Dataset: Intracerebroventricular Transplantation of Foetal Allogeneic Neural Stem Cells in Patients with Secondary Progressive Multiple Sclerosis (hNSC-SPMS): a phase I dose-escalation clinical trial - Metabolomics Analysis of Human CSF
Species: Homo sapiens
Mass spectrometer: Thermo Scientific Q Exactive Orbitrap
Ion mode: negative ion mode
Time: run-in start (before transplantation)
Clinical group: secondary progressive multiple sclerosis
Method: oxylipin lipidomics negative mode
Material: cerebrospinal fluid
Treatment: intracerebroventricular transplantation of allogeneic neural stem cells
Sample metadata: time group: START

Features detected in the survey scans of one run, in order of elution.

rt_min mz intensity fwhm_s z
0.80 178.8581 5.8e4 4 -
0.80 586.7294 5.7e4 4 -
0.80 319.8787 5.6e4 4 -
0.80 176.8358 5.3e4 2 -
0.80 644.6889 5.1e4 3 -
0.80 410.7310 5.1e4 4 -
0.80 583.6669 4.9e4 3 -
0.80 366.0576 4.8e4 3 -
0.80 398.6952 4.6e4 3 -
0.80 226.8160 4.2e4 4 -
0.80 721.1483 4.1e4 2 -
0.80 527.7051 4.0e4 3 -
0.80 224.9793 3.8e4 3 -
0.80 313.8893 3.6e4 4 -
0.80 340.7120 3.5e4 4 -
0.80 250.9473 3.0e4 4 -
0.81 158.8458 2.4e5 4 -
0.81 351.8615 2.3e5 4 -
0.81 386.8777 8.6e4 4 -
0.81 169.8334 8.1e4 4 -
0.81 146.0448 6.7e4 5 -
0.81 243.9311 6.4e4 4 -
0.81 470.8120 5.9e4 3 -
0.81 191.9277 5.4e4 3 -
0.81 143.8641 4.5e4 4 -
0.81 218.8525 4.2e4 2 -
0.81 477.7632 4.0e4 4 -
0.81 107.9058 3.9e4 4 -
0.81 760.6067 3.3e4 2 -
0.81 457.7782 3.1e4 4 -
0.81 353.8585 2.0e5 4 -
0.81 171.0057 1.4e5 17 -
0.81 455.7813 7.7e4 5 -
0.81 294.8245 7.0e4 5 -
0.81 524.7770 6.1e4 3 -
0.81 523.7113 5.2e4 3 -
0.81 339.8636 4.2e4 4 -
0.81 236.8658 4.2e4 9 -
0.81 259.8952 3.8e4 4 -
0.81 346.7277 3.7e4 4 -
0.81 224.8189 2.8e4 2 -
0.82 315.8589 1.4e5 5 -
0.82 237.9150 1.3e5 5 -
0.82 277.9126 1.2e5 4 -
0.82 468.8152 1.1e5 4 -
0.82 182.9065 1.0e5 4 -
0.82 395.8253 9.2e4 4 -
0.82 526.7739 8.9e4 4 -
0.82 337.8669 8.0e4 4 -
0.82 466.8183 7.9e4 5 -
0.82 251.8635 7.8e4 3 -
0.82 154.9177 7.7e4 5 -
0.82 253.8605 7.6e4 4 -
0.82 388.8746 7.2e4 5 -
0.82 453.7842 7.1e4 4 -
0.82 397.8221 7.0e4 5 -
0.82 352.8982 6.8e4 5 -
0.82 528.7706 6.5e4 4 -
0.82 221.8422 6.3e4 7 -
0.82 184.9036 6.3e4 11 -
0.82 404.6865 6.2e4 4 -
0.82 525.7085 5.8e4 4 -
0.82 330.8013 4.7e4 4 -
0.82 212.8863 4.1e4 3 -
0.82 328.8043 4.1e4 4 -
0.82 410.7433 3.5e4 3 -
0.82 177.8440 3.3e5 5 -
0.82 317.8559 8.0e4 5 -
0.82 292.8277 6.9e4 5 -
0.82 140.0109 5.9e4 20 -
0.82 297.9186 5.4e4 5 -
0.82 296.0382 4.3e4 3 -
0.82 185.8937 3.7e4 4 -
0.82 433.7728 3.4e4 4 -
0.82 513.7400 3.3e4 3 -
0.82 399.8194 3.2e4 2 -
0.82 296.8120 3.0e4 1 -
0.82 373.8430 2.8e4 2 -
0.82 170.8462 2.8e4 2 -
0.82 270.8457 2.4e4 2 -
0.83 161.8489 1.5e5 5 -
0.83 275.9575 1.4e5 5 -
0.83 209.8334 1.3e5 5 -
0.83 166.8351 8.8e4 2 -
0.83 159.8777 8.6e4 5 -
0.83 123.8767 7.3e4 6 -
0.83 373.8176 6.7e4 5 -
0.83 234.8688 6.4e4 7 -
0.83 375.8142 5.3e4 4 -
0.83 350.7862 4.8e4 4 -
0.83 419.8042 3.8e4 3 -
0.83 138.9696 3.0e4 2 -
0.83 583.1390 2.8e4 3 -
0.83 241.1809 2.8e4 3 -
0.83 353.0596 2.5e4 3 -
0.84 163.8459 1.7e5 4 -
0.84 129.8661 1.4e5 6 -
0.84 181.8382 1.1e5 5 -
0.84 141.8670 7.3e4 5 -
0.84 359.8490 6.7e4 10 -
